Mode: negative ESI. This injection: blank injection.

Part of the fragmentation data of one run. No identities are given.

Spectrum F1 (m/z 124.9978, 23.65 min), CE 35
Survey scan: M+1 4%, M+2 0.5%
71.093 1
81.008 1
124.998 100

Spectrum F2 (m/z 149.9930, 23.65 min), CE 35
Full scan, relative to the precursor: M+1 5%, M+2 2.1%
97.987 6
106.003 71
121.998 13
149.993 100

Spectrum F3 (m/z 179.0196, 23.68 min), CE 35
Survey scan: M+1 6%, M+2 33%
65.013 100
65.997 47
93.008 5
108.019 17
109.003 77
126.008 3
136.014 45
152.009 3
161.993 4
179.022 16

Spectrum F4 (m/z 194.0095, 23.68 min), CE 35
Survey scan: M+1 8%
65.997 100
102.008 44
142.003 3
164.012 3
166.015 4
194.009 68

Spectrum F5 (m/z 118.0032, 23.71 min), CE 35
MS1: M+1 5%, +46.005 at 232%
62.942 1
65.997 7
81.024 1
118.003 100

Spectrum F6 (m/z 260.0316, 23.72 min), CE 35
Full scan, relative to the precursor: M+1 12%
190.014 100
206.010 5
217.026 39

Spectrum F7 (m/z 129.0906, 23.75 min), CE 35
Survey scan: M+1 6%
57.033 1
59.012 2
65.997 4
83.049 2
85.028 1
85.064 3
86.060 1
88.039 2
102.008 1
111.043 3
129.091 100

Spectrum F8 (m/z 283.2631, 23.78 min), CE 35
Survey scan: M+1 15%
190.014 1
217.026 1
229.025 1
256.037 6
283.263 100

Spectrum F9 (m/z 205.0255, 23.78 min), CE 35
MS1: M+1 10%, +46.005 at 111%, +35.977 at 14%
90.008 8
90.016 3
102.008 53
133.998 35
149.993 26
161.018 3
161.993 3
177.988 6
178.014 77
179.019 3
205.025 100

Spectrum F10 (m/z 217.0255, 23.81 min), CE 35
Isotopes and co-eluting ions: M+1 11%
190.014 100
217.026 24

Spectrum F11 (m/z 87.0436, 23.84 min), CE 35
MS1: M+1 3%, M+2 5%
87.007 2
87.019 1
87.044 100

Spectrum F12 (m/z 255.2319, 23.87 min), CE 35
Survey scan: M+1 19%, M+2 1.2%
255.232 100
255.287 1

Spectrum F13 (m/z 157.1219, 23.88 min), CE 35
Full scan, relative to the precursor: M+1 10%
102.008 30
113.060 2
113.096 1
130.003 9
157.122 100

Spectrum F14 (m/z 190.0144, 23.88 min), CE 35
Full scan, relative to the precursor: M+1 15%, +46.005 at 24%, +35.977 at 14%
65.997 1
114.008 2
136.013 1
136.998 1
164.010 1
190.014 100

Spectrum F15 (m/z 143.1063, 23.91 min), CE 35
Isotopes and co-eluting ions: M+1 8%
59.012 1
65.997 1
71.049 1
73.028 1
85.028 1
89.013 2
99.044 3
99.080 1
100.003 3
102.008 1
116.024 1
117.008 1
125.059 1
143.106 100

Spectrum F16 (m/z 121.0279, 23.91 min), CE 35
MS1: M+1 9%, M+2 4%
64.005 2
65.997 52
79.956 8
93.033 8
94.028 4
94.991 8
121.028 100

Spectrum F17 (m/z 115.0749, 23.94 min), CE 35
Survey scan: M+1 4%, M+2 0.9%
59.012 1
59.081 1
71.012 1
71.049 7
89.013 2
90.114 1
115.075 100

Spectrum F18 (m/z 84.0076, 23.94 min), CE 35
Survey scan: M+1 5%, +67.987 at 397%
50.133 22
51.832 22
56.658 25
59.958 26
67.317 27
84.008 100

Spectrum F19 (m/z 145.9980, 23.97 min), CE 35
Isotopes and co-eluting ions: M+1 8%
65.997 100
67.000 3
102.008 8
119.007 3
145.998 48

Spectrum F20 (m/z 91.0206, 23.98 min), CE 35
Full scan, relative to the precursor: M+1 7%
59.012 13
59.966 8
65.013 4
74.989 100
91.021 39

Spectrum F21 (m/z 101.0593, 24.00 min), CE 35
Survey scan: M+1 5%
56.994 1
58.028 1
60.008 3
60.992 9
73.028 1
101.059 100

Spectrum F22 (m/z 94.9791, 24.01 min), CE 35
76.969 100
94.979 57

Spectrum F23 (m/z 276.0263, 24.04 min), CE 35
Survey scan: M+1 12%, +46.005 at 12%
102.008 4
178.014 6
180.030 6
181.014 3
190.014 24
192.030 4
194.010 3
205.026 17
206.009 100
249.016 5
276.027 9

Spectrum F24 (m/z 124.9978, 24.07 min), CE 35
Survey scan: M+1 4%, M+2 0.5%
58.033 1
62.010 1
81.008 1
124.998 100

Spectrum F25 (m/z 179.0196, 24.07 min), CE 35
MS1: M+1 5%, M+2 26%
65.013 100
65.997 51
93.008 4
108.019 16
109.003 78
136.014 47
152.009 4
161.993 4
179.022 14

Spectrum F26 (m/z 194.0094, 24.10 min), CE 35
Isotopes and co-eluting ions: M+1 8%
65.997 100
102.008 48
142.003 3
164.011 4
166.015 4
194.009 66

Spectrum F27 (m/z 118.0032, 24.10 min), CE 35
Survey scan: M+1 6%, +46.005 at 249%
65.997 8
94.992 1
98.016 1
118.003 100

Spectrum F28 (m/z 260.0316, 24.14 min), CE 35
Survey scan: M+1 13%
190.015 100
206.010 5
217.026 38

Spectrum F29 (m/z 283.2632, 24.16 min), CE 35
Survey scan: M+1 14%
190.015 1
217.025 1
229.026 1
256.037 5
283.263 100

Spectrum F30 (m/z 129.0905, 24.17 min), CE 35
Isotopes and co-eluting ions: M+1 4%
57.033 2
59.012 5
65.013 1
65.997 4
71.012 1
83.049 3
85.028 1
85.064 7
87.055 1
88.039 2
102.008 2
111.044 5
129.091 100

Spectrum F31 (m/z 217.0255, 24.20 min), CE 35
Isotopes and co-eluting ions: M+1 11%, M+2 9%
190.014 100
217.026 24

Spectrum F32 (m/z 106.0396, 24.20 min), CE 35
55.015 1
64.005 2
64.018 7
65.013 14
65.997 1
79.029 1
106.040 100

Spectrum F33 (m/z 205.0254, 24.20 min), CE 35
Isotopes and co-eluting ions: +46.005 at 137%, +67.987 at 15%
90.008 9
102.008 54
133.998 29
149.993 20
161.019 2
177.988 5
178.014 79
205.025 100

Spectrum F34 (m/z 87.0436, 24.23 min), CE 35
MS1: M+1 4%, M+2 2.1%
87.007 2
87.044 100

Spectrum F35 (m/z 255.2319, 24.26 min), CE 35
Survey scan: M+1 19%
255.232 100
255.287 1

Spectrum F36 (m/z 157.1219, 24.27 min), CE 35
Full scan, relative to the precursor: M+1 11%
102.008 40
113.059 3
113.096 2
130.003 11
157.122 100

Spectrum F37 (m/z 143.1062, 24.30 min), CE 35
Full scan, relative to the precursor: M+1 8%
57.033 1
59.012 1
73.028 2
83.049 1
87.007 1
89.013 3
97.064 1
99.044 5
99.080 2
100.003 2
113.023 1
115.038 1
116.024 1
117.008 1
125.059 2
143.106 100

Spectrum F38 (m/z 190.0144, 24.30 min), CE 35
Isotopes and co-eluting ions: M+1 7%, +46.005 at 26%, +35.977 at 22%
65.997 1
114.008 2
136.013 1
136.998 1
164.009 1
190.015 100

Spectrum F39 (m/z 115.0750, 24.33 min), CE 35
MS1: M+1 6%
59.012 3
65.997 2
71.049 13
74.023 1
89.013 1
97.028 2
107.136 1
115.075 100

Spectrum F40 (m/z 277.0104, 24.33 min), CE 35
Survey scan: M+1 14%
178.014 5
190.014 4
206.010 100
207.013 8
277.010 14

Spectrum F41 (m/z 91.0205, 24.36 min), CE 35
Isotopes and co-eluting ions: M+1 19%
59.012 24
59.966 9
65.013 9
74.989 100
75.961 3
89.023 4
91.021 50

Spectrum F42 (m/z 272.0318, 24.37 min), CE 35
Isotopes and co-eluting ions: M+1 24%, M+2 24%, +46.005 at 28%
65.997 9
93.008 6
165.019 100
179.022 5
190.015 9
217.026 7
245.021 7
272.032 5

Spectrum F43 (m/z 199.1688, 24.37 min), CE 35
65.997 2
101.013 3
102.008 8
103.011 3
116.024 2
117.008 3
126.008 13
128.024 2
131.035 4
137.095 2
144.018 3
145.014 2
153.019 2
154.003 10
155.035 2
155.106 6
155.143 2
156.030 2
157.014 3
172.013 7
172.026 5
172.997 2
173.010 5
181.014 2
181.998 53
183.001 4
199.169 100

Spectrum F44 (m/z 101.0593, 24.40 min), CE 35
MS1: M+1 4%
56.994 2
58.028 1
60.008 3
60.992 15
73.028 1
101.059 100

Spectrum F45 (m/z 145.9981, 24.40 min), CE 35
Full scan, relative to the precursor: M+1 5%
65.997 100
67.000 4
102.008 8
119.007 3
145.998 45

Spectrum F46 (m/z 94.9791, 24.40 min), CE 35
76.969 100
94.979 61

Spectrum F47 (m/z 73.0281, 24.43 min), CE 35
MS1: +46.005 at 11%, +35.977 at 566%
72.992 20
73.028 100

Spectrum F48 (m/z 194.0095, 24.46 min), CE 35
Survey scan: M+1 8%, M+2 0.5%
65.997 100
102.008 49
142.004 3
166.015 4
194.009 70

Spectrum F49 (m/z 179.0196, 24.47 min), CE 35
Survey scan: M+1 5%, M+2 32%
65.013 100
65.997 52
93.008 5
108.019 17
109.003 76
136.014 48
152.009 4
161.993 4
179.022 10

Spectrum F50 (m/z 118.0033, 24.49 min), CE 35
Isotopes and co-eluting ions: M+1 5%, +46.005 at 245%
65.997 7
76.014 1
118.003 100

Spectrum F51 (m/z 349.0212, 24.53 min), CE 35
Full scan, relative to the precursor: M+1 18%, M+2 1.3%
157.014 6
165.019 100
190.014 8
206.010 4
266.021 10
293.032 14
294.015 22
321.026 11
349.020 28
